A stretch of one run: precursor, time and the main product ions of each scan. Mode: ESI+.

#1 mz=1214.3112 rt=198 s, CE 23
strong (>30%): 1197.2852
medium (5-30%): 791.1577 599.1155 621.1588 385.0922 193.0500 202.0890 429.1192 577.1340 1198.2872 792.1621 600.1207
weak (<5%): 520.7675 249.0173 438.6878 394.2834 284.7458

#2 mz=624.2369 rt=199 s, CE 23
strong (>30%): 295.1040 557.5911 76.8973 557.5364 622.4886 165.8059 143.8949 210.9142 298.8060

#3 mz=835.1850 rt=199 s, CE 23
strong (>30%): 835.1842
weak (<5%): 355.0701 356.0706 232.9778 357.0708 430.0878 292.0693 116.0784

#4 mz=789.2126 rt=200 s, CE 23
strong (>30%): 772.1846
medium (5-30%): 193.0493 771.1824 194.0533

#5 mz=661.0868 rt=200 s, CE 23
strong (>30%): 661.0861
weak (<5%): 554.8760 107.1377 175.2163 287.7190

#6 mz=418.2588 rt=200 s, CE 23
strong (>30%): 151.1233 63.9379 57.0577 331.0001 269.2458 77.9424 64.0098

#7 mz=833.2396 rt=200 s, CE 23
strong (>30%): 355.0704 356.0703 816.2087 221.0849 299.0619 202.0889
medium (5-30%): 239.0950 281.0512 761.6507 300.0613 149.0452 334.1344 430.0929 139.0694 283.2792 269.1553

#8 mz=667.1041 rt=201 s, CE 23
strong (>30%): 599.1146 516.8158 474.0147 541.4066 345.2206 297.9736 540.6865 391.2419 608.3939 207.1197
medium (5-30%): 128.0528 119.1183 283.3402

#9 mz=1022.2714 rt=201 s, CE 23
strong (>30%): 1005.2449
medium (5-30%): 429.1181 193.0496 385.0917 1006.2482

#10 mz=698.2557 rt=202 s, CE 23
strong (>30%): 295.1037 239.0942 369.1214 371.9152 276.9315 221.0843 350.7983 667.2767 468.7744 102.8884 314.1052

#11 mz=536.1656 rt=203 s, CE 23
strong (>30%): 299.0615 503.1058 281.0510 359.0288
medium (5-30%): 417.2896 292.1650 401.0147 394.1620

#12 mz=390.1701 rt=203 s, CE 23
strong (>30%): 268.0973 105.0335 222.0923 99.8762 382.1907 172.0069 233.9529 76.0292 65.0614

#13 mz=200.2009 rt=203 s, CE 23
strong (>30%): 200.2008
weak (<5%): 88.0757

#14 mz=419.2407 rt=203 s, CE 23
strong (>30%): 419.2405
weak (<5%): 126.2289 216.7774 317.6376 287.8457 57.4792 52.3245

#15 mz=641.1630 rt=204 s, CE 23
strong (>30%): 641.1621
weak (<5%): 389.3275 273.8135 296.1791 279.7269 195.9156 339.9752 439.9449 140.0511 188.1637

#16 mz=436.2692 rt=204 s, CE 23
strong (>30%): 112.4391 167.9328 227.5524 60.7233 107.7635 181.2151 92.6491

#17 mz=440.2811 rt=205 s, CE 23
strong (>30%): 311.1294
medium (5-30%): 202.0656 116.1563 173.8116 88.8876

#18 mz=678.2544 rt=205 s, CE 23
strong (>30%): 202.0891 78.0246 221.1914 267.8132 146.1489 209.8503

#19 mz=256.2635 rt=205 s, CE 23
strong (>30%): 256.2633

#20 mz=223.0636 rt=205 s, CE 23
strong (>30%): 223.0638
medium (5-30%): 202.0657 145.0648 108.8462 147.9960

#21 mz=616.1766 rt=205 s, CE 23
strong (>30%): 616.1768
medium (5-30%): 345.3058 400.7019 396.6794 597.7295 607.3025
weak (<5%): 201.1250

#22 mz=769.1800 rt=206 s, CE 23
strong (>30%): 769.1760 193.0496
medium (5-30%): 385.0919

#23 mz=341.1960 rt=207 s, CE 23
strong (>30%): 173.0962 88.0334 107.8496 126.0182

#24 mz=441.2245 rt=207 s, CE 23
strong (>30%): 441.2245
medium (5-30%): 312.1344
weak (<5%): 95.0923 311.1295 291.9284 427.7893 60.0908 92.9211 279.3508

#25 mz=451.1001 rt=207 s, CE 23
strong (>30%): 451.0991
medium (5-30%): 76.2439 56.2136 50.3060 147.5096 68.2238 89.8083 55.8302 80.2320

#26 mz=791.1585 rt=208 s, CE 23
strong (>30%): 791.1577

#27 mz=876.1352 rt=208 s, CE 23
strong (>30%): 791.1570
medium (5-30%): 202.0889 791.2443 792.1624 791.0647 254.7672
weak (<5%): 792.9468 274.9010 351.1780 382.9261

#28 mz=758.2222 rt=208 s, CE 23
strong (>30%): 299.0617 503.1069 429.0883 355.0702 415.0372 359.0281 281.0508
medium (5-30%): 239.0945 221.0848 167.0557 295.1031 341.0174 149.0449 758.2228 225.0433 369.1227 440.7451 179.9647

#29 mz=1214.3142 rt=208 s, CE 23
strong (>30%): 1197.2860
medium (5-30%): 385.0921 193.0491 577.1336 621.1591 1198.2959 429.1177
weak (<5%): 599.1172

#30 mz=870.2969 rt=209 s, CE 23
strong (>30%): 102.1276
medium (5-30%): 202.0891 224.2811 453.8282 100.9681 156.8911 226.0939

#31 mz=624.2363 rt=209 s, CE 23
strong (>30%): 295.1035 522.4622 212.8092 305.7757 107.0019 66.0276

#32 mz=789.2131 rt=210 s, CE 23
strong (>30%): 772.1848
medium (5-30%): 193.0499 771.1843 194.0534

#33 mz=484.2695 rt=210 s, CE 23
strong (>30%): 484.2759 337.1277 113.0502 83.0443
medium (5-30%): 269.9149 468.3243 270.8466 207.1589

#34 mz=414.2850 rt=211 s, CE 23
strong (>30%): 389.3055 353.5475 59.7343 107.9269 51.9098 59.2524 65.5662 193.5706 120.5444 78.2697 61.3412

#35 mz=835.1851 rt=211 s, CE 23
strong (>30%): 835.1843
weak (<5%): 357.0690 349.9539 333.9490 599.1168 418.7612 636.7985 730.5577 234.1950 90.0208

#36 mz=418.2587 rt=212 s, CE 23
strong (>30%): 64.9776 103.9217 147.9876

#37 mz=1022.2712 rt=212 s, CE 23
strong (>30%): 1005.2451
medium (5-30%): 429.1184 385.0920 193.0497
weak (<5%): 1006.2519

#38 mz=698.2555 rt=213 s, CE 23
strong (>30%): 295.1028 221.0839 369.1214 321.6510 292.1076 211.2200 246.1111

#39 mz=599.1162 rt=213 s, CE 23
strong (>30%): 599.1155

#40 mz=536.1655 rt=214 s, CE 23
strong (>30%): 203.0852 299.0624 415.0362 281.0507
medium (5-30%): 134.8767 203.2486 80.9393 127.9544 95.0255

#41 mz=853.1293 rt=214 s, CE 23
strong (>30%): 853.1284
medium (5-30%): 825.1331 202.0889 781.1069
weak (<5%): 793.1697 612.3491 125.1054 743.1781 728.8278 664.1840 208.9509 297.0959 325.2585 153.1850 113.8588 399.0744 93.9495

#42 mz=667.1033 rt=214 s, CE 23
strong (>30%): 599.1143 363.7681 602.2403 446.4759 494.1263 163.8244 213.1982 116.1483 402.0107

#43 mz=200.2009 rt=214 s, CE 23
strong (>30%): 200.2009
weak (<5%): 88.0755

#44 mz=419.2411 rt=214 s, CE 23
strong (>30%): 419.2403
weak (<5%): 86.9543 128.8879 140.9033 179.1235 88.0990 106.9759 55.9717

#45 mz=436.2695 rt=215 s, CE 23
strong (>30%): 371.7598 110.8765 111.8998 65.8909

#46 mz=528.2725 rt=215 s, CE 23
strong (>30%): 387.2531 177.1129 397.8311 168.9494 453.0521 155.0491

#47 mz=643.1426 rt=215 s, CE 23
strong (>30%): 643.1378
medium (5-30%): 123.8980 464.0988 267.8852
weak (<5%): 135.0302

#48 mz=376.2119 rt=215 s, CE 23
strong (>30%): 202.0891 120.5386 132.1992 81.9476 52.3762 146.1988 149.0623 149.7483 190.6596

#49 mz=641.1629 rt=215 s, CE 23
strong (>30%): 641.1625
weak (<5%): 307.8807 336.8614 579.2320 484.5410 100.8655 622.6205 271.9498

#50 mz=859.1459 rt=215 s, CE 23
strong (>30%): 791.1577
medium (5-30%): 599.1179 202.0890 163.2019 261.2381 667.1517

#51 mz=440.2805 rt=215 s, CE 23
strong (>30%): 311.1299
medium (5-30%): 440.2798 127.1700 368.3293 300.2670 274.1785 54.9215 298.8499 404.4067

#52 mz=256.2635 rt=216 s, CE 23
strong (>30%): 256.2632

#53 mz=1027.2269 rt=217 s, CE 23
strong (>30%): 1027.2261
weak (<5%): 791.1566 792.1584 454.0396 599.1120 143.9814 575.5162 638.9434 144.0548 216.7784 222.1038

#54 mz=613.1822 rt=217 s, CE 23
strong (>30%): 358.0693 357.0673 355.0696 356.0681 415.1430
medium (5-30%): 196.9494 364.8307 473.1123 137.0856 329.8289

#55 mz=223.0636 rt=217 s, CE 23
strong (>30%): 223.0637
medium (5-30%): 200.7710 119.1478 128.9246

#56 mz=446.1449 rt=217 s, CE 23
strong (>30%): 103.4361 59.2709 404.5298 109.4359 433.5893 90.1615 52.1497 60.0764 214.9095

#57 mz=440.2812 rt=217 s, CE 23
strong (>30%): 102.9542 123.8806 108.9678 324.8665 93.8922 403.4976 70.9068 276.8762 194.1673 103.0265 134.1155

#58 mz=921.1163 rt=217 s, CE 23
strong (>30%): 791.1581
medium (5-30%): 202.0887 853.1327
weak (<5%): 792.1625

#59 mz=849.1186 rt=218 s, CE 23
strong (>30%): 791.1577
weak (<5%): 792.1618

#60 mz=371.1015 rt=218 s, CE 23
strong (>30%): 355.0690 268.2640
medium (5-30%): 309.3442

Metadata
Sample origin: Homo sapiens
Acquired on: Thermo Orbitrap Exploris 240
Preparation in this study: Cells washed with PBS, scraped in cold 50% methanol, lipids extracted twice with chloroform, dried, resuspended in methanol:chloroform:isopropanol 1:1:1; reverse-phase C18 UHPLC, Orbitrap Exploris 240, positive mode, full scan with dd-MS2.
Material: cultured fibroblast cells
Treatment: mock infection
Time: 24 hours post infection
Strain: HFF-hTERT fibroblasts
Sample: infection status: Uninfected
Dataset: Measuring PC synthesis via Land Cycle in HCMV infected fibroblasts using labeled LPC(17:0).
